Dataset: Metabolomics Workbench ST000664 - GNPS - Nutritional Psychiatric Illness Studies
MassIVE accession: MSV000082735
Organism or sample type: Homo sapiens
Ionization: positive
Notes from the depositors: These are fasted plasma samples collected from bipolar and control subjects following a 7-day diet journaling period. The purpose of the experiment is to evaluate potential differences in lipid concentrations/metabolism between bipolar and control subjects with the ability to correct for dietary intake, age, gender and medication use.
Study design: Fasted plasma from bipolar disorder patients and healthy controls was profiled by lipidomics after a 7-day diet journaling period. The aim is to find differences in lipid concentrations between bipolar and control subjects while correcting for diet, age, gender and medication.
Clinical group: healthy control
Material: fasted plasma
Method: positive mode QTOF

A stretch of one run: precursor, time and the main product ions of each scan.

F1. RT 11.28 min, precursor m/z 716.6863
strong (>30%): 675.5974 716.6880
medium (5-30%): 59.0640 369.3472 383.0306 647.5494 648.5566 675.6196
weak (<5%): 370.3595 371.3610 627.2712 681.6098

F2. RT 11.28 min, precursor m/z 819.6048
strong (>30%): 195.0351 819.6155
medium (5-30%): 761.5761
weak (<5%): 116.9688 184.0725 185.0804 368.2778 369.3484 391.2223 647.5650 649.5542 759.5396

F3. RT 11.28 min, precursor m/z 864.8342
strong (>30%): 565.5513 591.5696 864.8250
medium (5-30%): 563.5370 577.5173 847.8125
weak (<5%): 184.0764 309.3190 535.4666 549.4761 579.5201 593.5790 605.5388 619.6000 782.5582 804.4841 806.5563 806.5786

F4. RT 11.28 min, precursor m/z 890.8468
strong (>30%): 591.5668 593.5863 617.5839 890.8423
medium (5-30%): 575.4970 589.5517 603.5309 619.5992 645.6174 873.8242
weak (<5%): 59.0619 113.1307 237.0829 369.3531 547.4673 549.4794 563.5148 563.5370 563.5459 565.5411 575.5325 577.5188 579.5522 589.5904 591.5063 605.5420 619.6382 647.6223 673.6504 696.5827 808.5631 808.6046

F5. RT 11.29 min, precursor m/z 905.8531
strong (>30%): 905.8395
medium (5-30%): 604.5385 605.5431 606.5553
weak (<5%): 59.0631 369.3498 578.5129 578.5463 602.9401 603.5283 603.5413 605.5764 608.5632 608.6055 632.5634 632.5800 823.6514 845.5663

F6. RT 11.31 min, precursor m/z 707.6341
strong (>30%): 59.0629 647.5587 707.6291
medium (5-30%): 184.0773 647.5471 648.5510 648.5860
weak (<5%): 80.9481 82.9437 241.2030

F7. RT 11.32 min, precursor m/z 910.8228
strong (>30%): 608.5660 609.5703
medium (5-30%): 607.5632
weak (<5%): 637.6011 907.9313

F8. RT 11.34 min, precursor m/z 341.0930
strong (>30%): 259.0659
medium (5-30%): 152.0651 165.0694 171.0537 217.0140 228.0914 229.0425 247.0554 280.9355
weak (<5%): 57.0755 59.0634 91.0543 105.0276 146.0619 147.0049 153.0725 167.0866 168.0579 215.0259 238.9898 254.9661 255.0484 255.1137 265.0678 281.0461 285.2805 300.0300

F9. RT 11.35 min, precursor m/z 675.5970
strong (>30%): 640.6250 675.5986
medium (5-30%): 360.3512
weak (<5%): 307.2594 658.6345

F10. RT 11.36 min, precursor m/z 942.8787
strong (>30%): 645.6151 942.8733
medium (5-30%): 599.5023 643.5997 647.6343 669.6169 925.8516
weak (<5%): 369.3484 573.4863 575.4955 577.4974 577.5465 593.5771 601.5095 601.5316 603.5358 605.5530 619.5869 633.5972 641.6064 671.6273 697.6187 925.6320 925.7964

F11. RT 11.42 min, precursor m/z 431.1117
strong (>30%): 195.0359 237.0829
medium (5-30%): 116.9684 431.1106
weak (<5%): 134.9786 152.9898

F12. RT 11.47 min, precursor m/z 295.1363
strong (>30%): 116.9684 195.0361 237.0829
medium (5-30%): 134.9788
weak (<5%): 59.0624 114.9533 152.9880 295.1358

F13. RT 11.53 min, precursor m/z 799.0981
strong (>30%): 217.0183 411.0464
medium (5-30%): 605.0725 799.1049
weak (<5%): 393.0369 587.0627

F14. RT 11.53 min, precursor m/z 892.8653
strong (>30%): 593.5804 619.5992 892.8555
medium (5-30%): 549.4891 577.5251 591.5707 605.5566 621.6164 647.6284 857.6981 875.8265 875.8526
weak (<5%): 59.0630 217.0164 323.0997 369.3528 523.4739 563.5402 565.5565 575.3705 577.5011 591.5450 607.5740 675.6522 810.6308 827.6396 827.6587 834.5898 834.6099 845.6546 845.6939 857.7363 875.7057 875.7200 875.7604 878.6795

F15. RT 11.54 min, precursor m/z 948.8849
strong (>30%): 948.8761
medium (5-30%): 369.3509 577.5170 649.5956 651.6022 675.6280 677.6382
weak (<5%): 189.1665 215.1805 257.2306 355.3354 441.3692 549.4623 549.4878 551.5344 563.4954 563.5250 579.5201 605.5410 605.5613 619.5571 647.5697 647.6041 650.5911 650.6404 651.5200 661.6013 663.6159 674.6354 689.6396 691.6541 703.6585 886.8311 888.4770 931.8606

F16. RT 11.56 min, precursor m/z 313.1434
strong (>30%): 91.0563 149.0237 313.1394
medium (5-30%): 59.0631 105.0307 205.0860 226.9896 239.0697 269.0343 296.1915
weak (<5%): 57.0744 62.9834 65.0407 67.0559 80.9502 83.0852 104.9893 121.0294 187.0267 187.0353 191.0223 217.0244 255.0999 271.2113 295.1979 295.2297 296.2257

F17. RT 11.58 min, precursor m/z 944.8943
strong (>30%): 645.6141 647.6290 944.8895
medium (5-30%): 601.5132 671.6304 673.6427 927.8713
weak (<5%): 155.1784 309.3504 369.3538 391.3815 575.4984 603.5269 603.5726 623.5708 635.6151 643.5768 643.6038 647.5644 671.5793 909.8375 926.5330

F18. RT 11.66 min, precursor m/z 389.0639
strong (>30%): 195.0362
medium (5-30%): 116.9683 371.0529 389.0647
weak (<5%): 134.9790 152.9898 329.0070

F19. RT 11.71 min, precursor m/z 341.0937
strong (>30%): 259.0646
medium (5-30%): 152.0622 171.0561 229.0406
weak (<5%): 59.0632 91.0545 146.0587 151.9689 165.0712 166.0768 167.0846 215.0256 217.0174 228.0934 238.9927 247.0522 251.0523 280.9744

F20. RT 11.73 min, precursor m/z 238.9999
strong (>30%): 197.0403 239.0001
medium (5-30%): 105.0359 116.9697 117.9728 163.0755 196.0405
weak (<5%): 59.0527 62.9838 77.0408 80.9501 88.9382 89.0619 98.9767 114.9532 115.9605 117.0946 118.9742 133.0910 134.9795 135.9922 136.9162 152.8881 154.9924 160.9875 161.0094 177.1112 178.9874 179.9899 180.9786 182.0968 195.0388 196.9518 209.1027 221.1082 221.1879

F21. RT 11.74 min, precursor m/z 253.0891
strong (>30%): 59.0635 116.9687 195.0367
medium (5-30%): 134.9789 253.0898
weak (<5%): 88.9384 114.9531 152.9889 193.0018

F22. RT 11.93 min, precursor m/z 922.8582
strong (>30%): 623.5734 649.5878 922.8550
medium (5-30%): 369.3515
weak (<5%): 59.0630 367.3329 473.4232 537.4830 575.4888 577.5329 601.5250 621.5659 623.4951 647.5482 647.5619 648.6376 651.6096 663.6324 837.6664 837.6927 905.8378 905.8798

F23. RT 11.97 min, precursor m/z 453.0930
strong (>30%): 259.0643
medium (5-30%): 217.0178 453.0919

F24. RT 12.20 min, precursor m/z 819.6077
strong (>30%): 195.0366 819.6025
medium (5-30%): 761.5854
weak (<5%): 116.9677 134.9794 184.0746 548.4797 579.5358 647.5609 649.5663 759.4230 759.4664 759.5688 760.5643 760.6040

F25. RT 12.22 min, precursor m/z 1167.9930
strong (>30%): 429.3712 445.3656 1167.9928
weak (<5%): 165.0909 307.3000 369.3517 430.3788 487.4221 503.4180 721.6197 1109.9258

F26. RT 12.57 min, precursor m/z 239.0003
strong (>30%): 238.9998
medium (5-30%): 105.0349 116.9688 117.9721 163.0756 180.9778 196.0401 197.0422
weak (<5%): 59.0513 59.0601 77.0400 80.9492 81.0693 88.9388 101.9496 114.9525 117.0949 118.9761 119.0863 123.0794 133.0841 134.9770 135.9838 136.9845 145.1113 152.8958 160.9877 179.1024 180.1440 180.9905 193.1253 195.0361 196.9494 221.1456 222.1089 223.1176

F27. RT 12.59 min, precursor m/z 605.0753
strong (>30%): 217.0179 411.0461
medium (5-30%): 605.0729
weak (<5%): 393.0367 397.0233 587.0651

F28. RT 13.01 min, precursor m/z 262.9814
strong (>30%): 104.9935 262.9816
medium (5-30%): 101.0094 101.9506 142.9759 143.0550 162.0056 180.9807 203.0358 203.0749
weak (<5%): 59.0632 80.9473 82.9996 98.9751 102.9636 105.0303 116.9679 119.0214 125.0302 142.0361 143.0201 143.0370 160.9869 161.0302 161.0650 161.9855 163.0095 180.0187 181.0123 195.0382 203.0940 203.1152 205.0611 220.9691 244.9337 244.9752

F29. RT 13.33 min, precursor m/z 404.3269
strong (>30%): 59.0637 369.2975 404.3222
medium (5-30%): 133.0976 210.1621 217.0137 218.0160 234.9834 239.0041 240.0057 265.9597 274.9838 322.0039 341.3097 343.9463 363.0684 363.0916 369.2498 369.3472 386.9797 387.2104 387.3160 387.3465
weak (<5%): 85.0992 195.0418 232.9344 277.9975 297.0837 318.9474 318.9871 322.0283 343.9847 344.9827 359.9069 387.2907

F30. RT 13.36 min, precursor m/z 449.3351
strong (>30%): 59.0631 449.3358
medium (5-30%): 195.0390
weak (<5%): 116.9666 173.0821 196.0394 197.0439 237.0830 238.9983 253.0919 254.0827 254.9781 255.0011 255.0890 255.1983 256.9629 262.9840 272.9689 279.0039 284.9602 284.9824 285.0670 320.9284 329.0727 347.0567 361.0371 368.3368 387.0782 388.9228 388.9643 389.0555 389.1638 390.9475 390.9838 404.9906 414.2898

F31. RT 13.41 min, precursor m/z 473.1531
strong (>30%): 195.0358 237.0828
medium (5-30%): 116.9682 279.0934 473.1561
weak (<5%): 134.9787 152.9883 413.2670

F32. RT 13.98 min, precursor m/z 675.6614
strong (>30%): 640.6252
medium (5-30%): 360.3515 675.6622

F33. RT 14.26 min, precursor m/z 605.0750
strong (>30%): 217.0178 411.0456
medium (5-30%): 605.0720
weak (<5%): 397.0238

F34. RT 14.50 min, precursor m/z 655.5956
strong (>30%): 59.0631 655.5922
medium (5-30%): 195.0345 237.0842 582.2270
weak (<5%): 461.2627 517.3646 638.2922

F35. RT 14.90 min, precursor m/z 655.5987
strong (>30%): 59.0626 655.5931
medium (5-30%): 237.0826 595.2451
weak (<5%): 128.9549 195.0361 217.0211 311.2967 369.3482 403.0231 409.3290 419.2810 419.3434 461.2905 461.3598 507.9121 510.9590 517.3706 517.3793 517.4011 550.9920 582.2570 595.4515 611.9469 620.5621 637.3994 638.3012 638.3267 653.3324 653.4587

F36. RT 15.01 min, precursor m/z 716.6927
strong (>30%): 716.6871
medium (5-30%): 59.0635
weak (<5%): 356.9823 369.3473 446.2088 575.5081 609.2584 627.2592

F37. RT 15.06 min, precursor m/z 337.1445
strong (>30%): 59.0631 279.0929 337.1436
medium (5-30%): 195.0358 201.0472 216.9504 277.0245
weak (<5%): 98.9754 107.9676 116.9679 126.0948 128.9510 143.1179 172.9736 174.9186 186.9991 196.0471 217.0127 219.0297 232.9716 235.0055 238.0862 238.9978 250.9891 254.9726 269.0017 276.9049 276.9555 277.1039 277.1324 277.1700 278.0342 279.1561 292.8942 292.9955 295.0414

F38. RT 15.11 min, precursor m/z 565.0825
strong (>30%): 371.0535
medium (5-30%): 195.0360 310.9964 329.0068 565.0798
weak (<5%): 116.9679 268.9487 295.0016 353.0435

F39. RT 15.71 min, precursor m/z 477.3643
strong (>30%): 59.0634 195.0353 417.0547 477.3651
medium (5-30%): 105.0316 187.0316 217.0218 223.0234 226.9867 241.1025 263.0226 269.0328 283.1894 283.2297 313.0182 314.9894 345.0882 356.9669 372.9942 390.9984 416.9766 433.0342 459.3592 460.2709 460.2912
weak (<5%): 116.9673 201.0436 345.0984 356.9991 372.9288 398.9220 416.9418

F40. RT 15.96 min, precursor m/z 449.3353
strong (>30%): 59.0633 449.3368
medium (5-30%): 195.0365
weak (<5%): 116.9669 196.0412 197.0418 217.0150 238.9995 254.9776 255.0909 255.1097 255.2813 272.9803 293.0129 318.9810 320.9303 361.0320 362.9555 363.9564 368.3421 388.9131 388.9984
